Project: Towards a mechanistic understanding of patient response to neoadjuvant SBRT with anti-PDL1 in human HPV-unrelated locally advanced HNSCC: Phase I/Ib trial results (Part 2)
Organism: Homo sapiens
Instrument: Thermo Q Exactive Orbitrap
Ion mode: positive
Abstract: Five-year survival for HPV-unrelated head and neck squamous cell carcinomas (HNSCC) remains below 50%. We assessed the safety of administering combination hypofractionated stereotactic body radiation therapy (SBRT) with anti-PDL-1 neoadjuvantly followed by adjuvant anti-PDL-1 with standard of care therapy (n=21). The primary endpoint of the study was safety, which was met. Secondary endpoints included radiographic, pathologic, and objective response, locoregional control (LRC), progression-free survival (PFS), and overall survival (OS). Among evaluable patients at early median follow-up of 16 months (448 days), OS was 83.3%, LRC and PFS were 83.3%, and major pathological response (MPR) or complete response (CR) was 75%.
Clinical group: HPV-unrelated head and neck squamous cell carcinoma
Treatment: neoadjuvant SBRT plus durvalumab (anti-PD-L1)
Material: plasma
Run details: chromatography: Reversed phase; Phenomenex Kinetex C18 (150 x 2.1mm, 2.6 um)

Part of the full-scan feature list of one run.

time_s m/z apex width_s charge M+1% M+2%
264 127.087 2.3e4 4 - - -
265 83.085 2.2e4 3 - - -
266 323.885 2.9e4 5 - - -
266 202.974 2.6e4 3 - - -
266 211.136 2.3e4 4 - - -
266 112.520 1.2e5 7 - - -
266 110.522 2.6e5 3 - - -
266 122.547 1.1e5 2 - - -
267 324.883 2.5e4 3 - - -
267 179.990 2.3e4 4 - - -
267 109.989 2.0e4 3 - - -
267 153.936 2.0e4 3 - - -
267 88.023 2.5e4 3 - - -
267 235.169 2.5e4 16 - - -
267 164.006 2.3e4 5 - - -
267 118.527 2.6e4 5 - - -
268 135.117 2.0e4 3 - - -
268 99.092 2.1e4 4 - - -
268 363.035 2.1e4 4 - - -
268 97.040 2.1e4 3 - - -
269 195.138 2.5e4 8 - - -
269 70.013 1.9e4 3 - - -
269 113.107 3.3e4 3 - - -
269 135.925 3.0e4 4 - - -
269 69.994 2.5e4 8 - - -
269 110.009 2.2e4 3 - - -
269 211.136 2.2e4 3 - - -
269 250.941 1.9e4 7 - - -
269 324.883 2.4e4 5 - - -
269 225.986 2.0e4 3 - - -
270 389.988 2.3e4 3 - - -
270 116.082 2.3e4 9 - - -
270 181.122 1.9e4 3 - - -
270 110.522 1.8e5 4 - - -
270 117.980 1.9e4 1 - - -
272 128.971 2.3e4 11 - - -
272 136.022 2.2e4 5 - - -
273 118.028 2.6e4 6 - - -
273 127.087 2.5e4 8 - - -
273 83.536 2.4e4 3 - - -
273 230.982 2.4e4 11 - - -
273 144.138 2.0e4 5 - - -
273 173.117 2.0e4 2 - - -
273 193.999 1.9e4 3 - - -
273 110.522 1.9e5 6 - - -
273 297.861 3.1e4 13 - - -
273 320.887 3.1e4 5 - - -
273 126.055 2.7e4 5 - - -
273 101.096 2.3e4 17 - - -
273 116.524 2.2e4 6 - - -
273 209.153 2.1e4 4 - - -
274 132.035 4.4e4 12 - - -
274 121.966 2.1e4 5 - - -
274 122.547 8.1e4 12 - - -
274 155.070 2.5e4 25 - - -
275 129.054 2.7e4 19 - - -
275 113.107 2.5e4 8 - - -
275 137.096 2.3e4 11 - - -
276 118.527 2.6e4 2 - - -
276 97.040 2.2e4 7 - - -
276 187.985 2.9e4 19 - - -
276 225.987 2.8e4 4 - - -
276 94.065 2.7e4 15 - - -
276 135.117 2.5e4 7 - - -
276 199.975 2.4e4 2 - - -
276 173.081 2.3e4 13 - - -
276 118.028 2.7e4 5 - - -
277 142.961 3.2e4 31 - - -
277 84.960 2.0e4 4 - - -
277 363.035 1.9e4 8 - - -
278 112.076 2.4e4 3 - - -
278 129.091 2.2e4 3 - - -
278 88.004 2.1e4 4 - - -
278 109.022 9.5e4 7 - - -
278 83.536 2.4e4 3 - - -
278 135.926 2.4e4 17 - - -
278 294.862 2.3e4 5 - - -
278 211.131 2.0e4 4 - - -
279 197.000 2.7e4 11 - - -
279 279.894 2.7e4 13 - - -
279 148.933 2.6e4 6 - - -
279 198.978 2.5e4 33 - - -
279 136.022 2.0e4 3 - - -
279 325.220 2.5e4 7 - - -
279 129.102 2.2e4 8 - - -
279 281.922 1.9e4 4 - - -
279 209.153 2.2e4 6 - - -
280 170.949 2.0e4 7 - - -
281 129.979 3.0e4 43 - - -
281 99.014 1.0e5 5 - - -
281 303.883 2.8e4 13 - - -
281 136.925 2.4e4 9 - - -
281 129.054 2.3e4 6 - - -
281 247.943 2.2e4 2 - - -
281 157.948 2.2e4 8 - - -
281 142.097 2.1e4 6 - - -
281 330.915 2.1e4 4 - - -
281 276.896 3.3e4 3 - - -
281 217.959 2.8e4 27 - - -
281 185.154 2.6e4 17 - - -
